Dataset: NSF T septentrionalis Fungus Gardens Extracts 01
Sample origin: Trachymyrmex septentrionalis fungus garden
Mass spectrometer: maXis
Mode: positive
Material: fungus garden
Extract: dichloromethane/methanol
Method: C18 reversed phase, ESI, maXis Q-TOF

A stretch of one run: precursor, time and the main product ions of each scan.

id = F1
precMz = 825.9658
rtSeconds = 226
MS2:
	238.0845:1166
	357.1729:1028
	385.0373:960
	385.7368:1009
	395.2024:960
	461.0900:960
	492.0680:970
	525.1422:1166
	580.6368:1146
	596.2759:950
	632.2908:960
	822.0337:1224
	824.3414:980
	825.9691:10000
$$$$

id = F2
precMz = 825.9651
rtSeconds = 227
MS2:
	258.1961:1050
	347.0518:1039
	357.9147:1050
	358.0185:1028
	374.6607:1149
	420.0957:1171
	422.6760:1193
	569.2572:1017
	641.2412:1083
	670.3060:1028
	691.0098:1061
	793.2434:1028
	822.0228:1248
	825.9698:10000
$$$$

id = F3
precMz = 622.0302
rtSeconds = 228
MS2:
	263.0473:1141
	278.1459:1395
	295.1872:1056
	297.0367:1153
	417.9799:1262
	427.9842:1990
	459.2542:1116
	467.1726:1044
	539.9956:1771
	543.2604:1093
	571.1544:1177
	575.2578:1044
	604.1721:1044
	622.0261:10000
$$$$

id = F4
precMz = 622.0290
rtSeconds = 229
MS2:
	318.0814:1945
	345.1324:2185
	351.1775:2203
	402.0550:1945
	410.0836:1797
	412.1786:1815
	418.0570:2185
	491.1145:2185
	536.1832:2037
	565.1982:2185
	588.0817:2000
	591.3606:1741
	619.2655:2573
	622.0295:10000
$$$$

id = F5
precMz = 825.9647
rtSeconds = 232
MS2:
	502.2289:646
	524.3340:654
	559.1955:707
	580.5734:692
	589.6191:798
	656.5984:677
	675.2047:669
	678.1540:608
	678.5270:890
	729.2573:639
	774.3197:974
	822.0137:1841
	822.4803:768
	825.9610:10000
$$$$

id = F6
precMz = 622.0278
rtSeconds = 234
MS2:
	235.1522:1131
	241.1187:1277
	282.1223:1053
	295.0957:1333
	310.0286:1176
	317.1219:1086
	334.1799:1154
	339.1377:1086
	443.6750:1277
	476.1394:1142
	506.0448:1108
	540.0097:2554
	558.0420:1075
	622.0293:10000
$$$$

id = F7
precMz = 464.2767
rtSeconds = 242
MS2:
	231.0881:771
	247.0949:537
	282.1136:550
	302.0966:613
	325.1255:645
	336.2274:512
	364.8641:594
	377.1584:524
	377.1876:505
	388.0656:505
	398.2395:606
	434.2490:543
	442.1433:701
	464.2793:10000
$$$$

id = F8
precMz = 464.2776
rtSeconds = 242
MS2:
	176.0995:384
	195.1247:392
	197.1294:815
	210.1260:448
	223.1469:364
	227.0337:388
	273.0451:464
	305.0895:420
	347.9998:412
	410.2307:388
	419.0825:420
	428.0014:404
	429.3025:356
	464.2794:10000
$$$$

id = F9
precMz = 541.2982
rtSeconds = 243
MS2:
	193.0830:1028
	254.1774:1199
	275.0248:988
	276.1634:1119
	281.1575:1190
	285.0719:1028
	305.0470:1069
	342.1162:1038
	356.1169:1149
	422.1100:998
	493.3031:1028
	504.1850:1169
	506.3551:1018
	541.2972:10000
$$$$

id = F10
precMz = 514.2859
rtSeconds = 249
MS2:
	183.1151:1116
	208.0670:1333
	226.1026:1181
	253.1692:1440
	312.0181:1072
	335.2354:10000
	336.2420:1105
	343.1977:1062
	354.2534:1636
	399.2597:1300
	451.1477:1159
	465.1671:1051
	511.3185:1669
	512.3165:1409
$$$$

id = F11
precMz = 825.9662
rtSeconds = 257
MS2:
	193.1018:803
	229.1297:868
	284.1259:1034
	324.1085:859
	496.2408:960
	513.5580:840
	549.1487:850
	599.5220:840
	615.5723:997
	653.4277:822
	800.2073:914
	819.7321:822
	823.0210:1099
	825.9707:10000
$$$$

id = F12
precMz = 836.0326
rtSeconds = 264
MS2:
	260.0114:1976
	279.1039:2183
	346.0894:2096
	411.1013:1942
	449.2136:1942
	453.2584:1649
	500.6756:1770
	512.1763:1700
	725.3315:1649
	801.7388:1890
	807.9948:10000
	809.0141:2166
	834.3102:2389
	836.0397:7026
$$$$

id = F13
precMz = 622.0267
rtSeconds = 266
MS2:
	223.1333:1570
	248.1523:1338
	285.2174:1648
	376.1687:1365
	404.1237:1274
	419.2517:1197
	455.9823:1609
	464.7246:1235
	504.2273:1300
	526.2218:1338
	577.2100:1351
	619.3615:1827
	620.2340:2303
	622.0275:10000
$$$$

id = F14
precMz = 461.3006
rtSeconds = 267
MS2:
	175.1105:1016
	196.0877:1102
	196.1169:939
	235.0896:1121
	243.2111:1265
	274.2274:958
	276.1514:958
	286.1611:1016
	316.0611:967
	318.0887:1216
	354.6587:1121
	379.2674:1053
	425.2710:910
	461.3001:10000
$$$$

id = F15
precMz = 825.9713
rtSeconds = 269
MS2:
	185.0712:1051
	188.0699:1339
	292.1895:1224
	295.7947:1362
	594.7849:1455
	605.0579:1201
	696.4190:1870
	697.4256:1501
	707.1934:1489
	760.7699:1409
	805.7445:1155
	821.9982:1443
	823.0040:1616
	825.9683:10000
$$$$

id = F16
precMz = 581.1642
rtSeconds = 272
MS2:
	184.0739:1251
	271.0567:10000
	273.0750:4993
	274.0872:1871
	309.0925:1642
	342.1961:1225
	391.1869:1292
	429.2341:1278
	465.2597:1225
	515.7280:1373
	520.9948:1454
	549.2652:1238
	561.2730:1265
	579.2751:1844
$$$$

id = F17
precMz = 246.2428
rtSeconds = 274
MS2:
	181.1815:1219
	185.2198:1334
	202.2155:1320
	228.2320:2854
	234.1184:1506
	246.2447:10000
$$$$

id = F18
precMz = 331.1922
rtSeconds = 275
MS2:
	171.0886:1481
	173.0958:2079
	174.0933:1698
	179.1174:1685
	187.1110:1875
	197.0948:1508
	197.1278:1957
	203.0708:2174
	207.0802:1399
	211.1129:8613
	225.1249:2201
	239.1755:1740
	267.1746:10000
	329.2308:1671
$$$$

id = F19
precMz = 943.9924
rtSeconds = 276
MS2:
	238.0460:1942
	419.0753:1942
	431.1627:1769
	451.4980:1981
	477.6943:2212
	526.1984:2058
	527.2116:1923
	551.1729:1885
	552.2960:2250
	552.3358:2000
	673.3942:2000
	722.4185:1904
	765.7142:1885
	943.9942:10000
$$$$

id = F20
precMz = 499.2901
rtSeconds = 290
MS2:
	185.1306:1919
	217.1569:1316
	221.1518:2228
	243.1350:1906
	247.1657:1611
	276.0573:1932
	293.1917:2308
	353.1279:1383
	381.2958:1450
	427.2698:1852
	440.3163:1571
	465.2962:1329
	496.3064:1665
	499.2918:10000
$$$$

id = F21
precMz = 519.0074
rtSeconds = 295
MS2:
	233.1481:3445
	301.1767:3193
	354.2122:3362
	392.2983:10000
	395.4771:6250
	419.2552:3472
	424.4925:4500
	428.3282:3223
	442.4825:4194
	451.4862:3362
	457.3244:3584
	503.3375:3472
	517.3134:3250
	517.3495:5498
$$$$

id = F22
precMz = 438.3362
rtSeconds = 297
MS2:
	221.0829:375
	237.1210:301
	272.1546:359
	277.1312:304
	302.1815:294
	311.1464:304
	323.2487:345
	325.0155:291
	343.1745:355
	351.1599:345
	361.2996:338
	375.1546:443
	394.2000:298
	438.3362:10000
$$$$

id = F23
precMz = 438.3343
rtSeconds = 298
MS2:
	196.1124:892
	219.0608:1006
	270.1609:874
	277.0695:812
	286.1236:821
	288.1364:750
	303.2142:759
	309.1407:936
	315.2065:794
	357.1157:892
	364.0784:768
	373.1705:777
	391.1968:962
	438.3351:10000
$$$$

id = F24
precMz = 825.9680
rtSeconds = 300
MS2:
	279.0235:723
	340.0837:752
	388.9854:752
	439.1923:830
	443.1302:1045
	475.3098:752
	476.2148:830
	484.2608:918
	513.3256:801
	610.7830:771
	671.0419:762
	703.1962:752
	747.3656:1016
	825.9712:10000
$$$$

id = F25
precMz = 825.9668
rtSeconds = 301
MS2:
	470.9240:740
	475.2583:757
	626.2145:964
	656.2372:809
	725.7281:844
	746.9572:766
	750.3577:835
	761.0996:757
	764.7407:930
	771.1901:740
	788.2364:826
	822.0167:2134
	824.2108:749
	825.9587:10000
$$$$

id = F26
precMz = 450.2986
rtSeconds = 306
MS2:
	175.0112:316
	216.1003:280
	231.0977:295
	236.9996:313
	243.1330:274
	282.8060:352
	285.1312:322
	305.1917:268
	337.0227:2198
	338.0252:367
	340.1610:292
	393.0941:611
	394.0928:670
	450.3000:10000
$$$$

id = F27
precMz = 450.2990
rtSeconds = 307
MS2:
	179.1045:418
	205.0502:436
	228.9737:400
	246.1285:414
	263.9788:476
	286.2194:396
	337.0223:2229
	338.0211:508
	393.0883:472
	407.0334:476
	421.1422:499
	440.2435:494
	448.1968:571
	450.3015:10000
$$$$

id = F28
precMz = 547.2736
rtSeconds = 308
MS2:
	205.1216:482
	355.2226:492
	373.2389:526
	383.2222:739
	391.2568:465
	401.2317:10000
	402.2358:3203
	403.2373:697
	419.2411:6309
	420.2448:3225
	421.2480:557
	447.2375:2661
	448.2422:1122
	465.2448:647
$$$$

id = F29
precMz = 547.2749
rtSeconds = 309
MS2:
	357.2326:831
	373.2351:1168
	383.2177:739
	387.2192:735
	391.2498:762
	401.2290:10000
	402.2332:3167
	411.2200:799
	419.2402:9111
	420.2426:2793
	421.2457:831
	430.2250:1241
	447.2357:5698
	465.2535:808
$$$$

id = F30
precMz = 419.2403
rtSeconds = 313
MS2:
	203.0841:1364
	247.1424:1167
	255.1356:1020
	287.1796:1855
	289.2212:1241
	324.3065:1475
	340.1344:1093
	340.2805:1118
	359.2390:1364
	399.2162:1081
	401.2214:2371
	402.2283:1315
	404.2313:1093
	419.2377:10000
$$$$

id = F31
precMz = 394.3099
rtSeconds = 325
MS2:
	184.9901:357
	207.1210:438
	211.1108:312
	257.1134:366
	263.1307:452
	301.1419:443
	316.1397:393
	319.2292:357
	329.2180:416
	341.1377:343
	343.2363:325
	374.1679:352
	377.0766:438
	394.3109:10000
$$$$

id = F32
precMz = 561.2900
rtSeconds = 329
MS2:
	355.2213:866
	373.2355:2168
	383.2257:1466
	387.2175:944
	392.2510:829
	401.2320:10000
	402.2314:1805
	419.2415:6255
	420.2695:967
	429.2295:1379
	447.2379:2878
	448.2388:1957
	461.2518:4927
	462.2587:1017
$$$$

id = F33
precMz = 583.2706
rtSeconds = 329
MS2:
	184.0727:3071
	298.0590:2414
	352.1458:2676
	354.1101:2651
	465.2411:2546
	472.1508:2992
	495.3250:2467
	503.2719:2598
	503.3053:2833
	527.1505:2676
	533.2293:4199
	551.2536:3201
	565.2537:10000
	580.3824:3439
$$$$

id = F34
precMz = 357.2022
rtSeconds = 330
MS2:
	229.1460:1205
	241.2364:1421
	269.1929:1187
	291.2025:1007
	299.1728:1888
	312.2048:953
	312.2615:1331
	322.0169:1619
	324.1972:1313
	337.1740:1313
	337.2627:1169
	341.2402:1313
	355.1937:899
	357.2058:10000
$$$$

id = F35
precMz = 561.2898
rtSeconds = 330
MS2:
	296.0950:1103
	299.2011:1525
	383.2266:1202
	401.2296:10000
	402.2311:2449
	419.2453:6626
	420.2447:2996
	443.2486:1436
	447.2330:2690
	448.2415:1381
	461.2534:4116
	462.2620:1875
	465.2464:1121
	479.2627:1121
$$$$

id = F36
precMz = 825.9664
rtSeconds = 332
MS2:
	361.9303:1571
	369.1716:1266
	400.2007:1210
	459.5506:1614
	506.6548:1823
	513.3431:1321
	591.3911:1558
	639.2047:1599
	694.2173:1266
	753.2388:1390
	822.0172:1377
	823.0329:1544
	823.4215:1279
	825.9598:10000
$$$$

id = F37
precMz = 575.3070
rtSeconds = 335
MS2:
	184.0756:777
	208.0996:476
	383.2564:869
	411.2566:1492
	429.2636:10000
	430.2641:1718
	447.2726:7734
	448.2763:3313
	449.2834:1020
	457.2631:1316
	475.2695:4421
	476.2746:869
	493.2779:944
	509.2145:468
$$$$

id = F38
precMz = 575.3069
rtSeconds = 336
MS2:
	184.0713:862
	219.0317:652
	373.2738:679
	401.2798:1332
	415.2530:652
	429.2625:10000
	430.2617:3066
	447.2707:8970
	448.2777:2705
	449.2733:1235
	457.2585:1606
	475.2681:3730
	476.2688:1510
	493.2695:679
$$$$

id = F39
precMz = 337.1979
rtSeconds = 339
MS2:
	194.1014:1556
	197.1317:3809
	201.1653:1725
	224.1288:3784
	237.1012:1635
	253.0552:2554
	253.1961:1982
	256.2629:10000
	261.0215:2061
	265.1229:1591
	271.2086:3728
	297.1526:1545
	321.2099:1892
	337.2003:7617
$$$$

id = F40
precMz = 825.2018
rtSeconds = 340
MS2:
	184.0694:3289
	211.0695:3494
	287.0511:9829
	312.0995:3047
	378.0749:3323
	403.1863:3938
	442.1838:3938
	539.1468:4211
	540.6062:3630
	674.0583:3047
	753.3611:3630
	822.0253:10000
	822.4539:3115
	823.0283:3904
$$$$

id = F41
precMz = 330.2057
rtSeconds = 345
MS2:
	185.1381:457
	197.1353:412
	212.1327:397
	220.1285:432
	221.1101:412
	228.1439:442
	245.0303:452
	250.1717:432
	271.1128:377
	301.1980:486
	311.1031:432
	312.1980:1846
	315.1773:372
	330.2060:10000
$$$$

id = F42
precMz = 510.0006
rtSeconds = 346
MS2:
	253.1940:2910
	332.9718:2546
	391.2915:2571
	395.4835:10000
	395.9928:2856
	414.4668:2805
	424.4719:2571
	428.3244:2754
	442.9897:2441
	448.6647:2700
	475.2176:3040
	495.3235:2727
	495.3779:2520
	495.4180:2467
$$$$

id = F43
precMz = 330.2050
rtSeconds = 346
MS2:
	210.1274:988
	215.0390:678
	216.1462:837
	221.0088:737
	222.1410:569
	226.1346:577
	227.1844:837
	228.1474:652
	249.0356:703
	252.1752:661
	253.1991:812
	312.1926:2510
	313.2062:812
	330.2077:10000
$$$$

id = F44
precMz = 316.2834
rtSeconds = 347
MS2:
	166.9987:3067
	184.0769:4321
	197.1308:6096
	198.1346:2892
	208.1241:3624
	211.1507:6165
	213.1271:5473
	215.1373:4982
	227.1427:10000
	228.1546:2858
	253.1981:2892
	254.2029:6587
	271.2134:2995
	298.0779:3798
$$$$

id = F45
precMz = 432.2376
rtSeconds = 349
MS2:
	166.0394:10000
	169.0498:1997
	182.0692:1453
	185.0106:4568
	195.0301:1467
	203.0229:4326
	233.0763:1619
	242.0939:2057
	257.0331:3782
	260.0657:1982
	273.0280:4055
	319.0938:2708
	391.1049:4600
	407.0992:3162
$$$$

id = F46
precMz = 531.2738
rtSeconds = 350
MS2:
	197.1347:1120
	199.1144:1198
	203.1107:1564
	211.1563:1053
	232.1728:1208
	233.0730:1287
	233.2022:1153
	246.0489:987
	263.1270:10000
	264.1271:1420
	441.2179:1252
	498.2941:1453
	517.3021:1064
	529.3398:1630
$$$$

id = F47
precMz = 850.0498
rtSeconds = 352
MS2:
	317.2176:263
	371.0854:235
	415.2052:587
	437.1954:7046
	438.1996:1761
	533.2217:298
	622.2693:247
	675.9799:437
	692.2171:235
	808.0024:10000
	809.0038:1974
	810.0024:636
	831.0461:219
	847.4655:251
$$$$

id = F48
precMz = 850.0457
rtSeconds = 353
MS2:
	437.1927:1985
	438.1971:683
	675.9827:273
	808.0001:10000
	809.0093:1882
	810.0079:241
$$$$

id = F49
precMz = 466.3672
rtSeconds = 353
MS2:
	239.1116:801
	307.2263:865
	311.2123:801
	334.1400:751
	341.2157:729
	355.1568:643
	357.2029:693
	377.0493:701
	377.1641:779
	409.1820:707
	425.1486:665
	428.3109:879
	434.3431:1058
	466.3690:10000
$$$$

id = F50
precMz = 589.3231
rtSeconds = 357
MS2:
	191.1126:1754
	231.2088:1130
	275.1635:1699
	301.2135:1157
	328.0451:1001
	383.2570:1635
	429.2634:10000
	430.2653:3213
	433.3031:992
	447.2732:5942
	448.2832:2654
	475.2737:1478
	489.2804:4526
	494.2843:1285
$$$$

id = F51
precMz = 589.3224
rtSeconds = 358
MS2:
	248.1102:1628
	324.1540:1522
	349.0608:1598
	359.1761:1705
	383.2596:2101
	383.3176:1553
	429.2666:10000
	430.2711:1826
	447.2662:7456
	448.2744:5298
	475.2647:3987
	489.2867:4353
	555.2679:1705
	589.3250:1857
$$$$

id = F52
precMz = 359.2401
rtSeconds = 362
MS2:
	165.0991:948
	170.0993:648
	184.0764:1071
	225.0146:882
	226.1655:938
	227.1843:804
	231.1523:1127
	244.0122:1361
	321.2248:748
	340.1598:1116
	346.0865:759
	357.1918:1584
	357.2919:815
	359.2427:10000
$$$$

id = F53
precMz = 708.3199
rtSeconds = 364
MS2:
	251.1372:1392
	266.1911:3748
	337.1028:2435
	436.2643:1279
	528.2633:1279
	534.2681:1504
	588.2814:2098
	589.2751:1246
	590.2788:1223
	648.3008:8799
	649.3001:2458
	667.2401:1493
	688.3391:1470
	708.3151:10000
$$$$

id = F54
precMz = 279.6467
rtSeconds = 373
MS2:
	166.0638:1515
	181.0266:4292
	182.1118:1234
	184.0747:3704
	186.0814:1248
	188.0997:1262
	192.9516:1641
	228.9797:2554
	239.1401:1262
	240.0999:10000
	241.1060:2090
	250.1206:1880
	262.1291:1613
	269.0957:1178
$$$$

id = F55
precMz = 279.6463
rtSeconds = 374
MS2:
	166.0659:1631
	181.0260:3948
	184.0721:7959
	203.1078:2211
	204.1085:1824
	210.0931:2510
	217.0805:2017
	240.0986:10000
	241.0956:1481
	243.0404:1459
	244.0247:1781
	250.1140:1866
	254.0650:1545
	271.1168:2146
$$$$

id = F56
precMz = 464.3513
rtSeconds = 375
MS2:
	164.0670:645
	182.0583:4399
	186.1293:484
	215.1371:490
	253.1927:585
	267.1808:710
	281.1819:496
	299.1936:531
	337.2359:681
	337.2718:1558
	338.2741:764
	381.1904:501
	408.0639:919
	464.3534:10000
$$$$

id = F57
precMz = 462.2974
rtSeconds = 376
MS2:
	182.0577:10000
	185.1313:1074
	239.1602:758
	249.1817:735
	263.2298:758
	283.1501:803
	297.2311:1141
	315.2484:721
	337.2776:6021
	369.2203:818
	373.1732:721
	426.2204:841
	428.2111:766
	433.0978:818
$$$$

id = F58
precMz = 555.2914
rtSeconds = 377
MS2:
	203.1763:2205
	243.0315:1837
	248.1656:1818
	271.2009:1935
	313.2720:2340
	356.3012:2186
	455.1783:2920
	457.1929:1935
	473.1971:10000
	474.1943:4912
	475.2008:6904
	477.7206:1992
	482.2177:2051
	552.4147:1780
$$$$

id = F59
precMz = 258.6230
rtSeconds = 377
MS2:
	167.0732:5171
	192.9541:3655
	198.1026:6621
	229.9802:10000
	230.9818:4622
	231.9995:5791
	241.1152:5171
	246.9889:5171
$$$$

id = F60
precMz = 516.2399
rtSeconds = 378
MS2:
	184.0738:10000
	202.1037:1490
	217.1704:1571
	224.9420:1471
	315.1957:1490
	319.0885:2864
	335.2964:1471
	341.1011:1689
	347.2805:1550
	377.2747:1908
	403.2697:1908
	473.2005:3281
	480.3176:2585
	483.3098:1490
$$$$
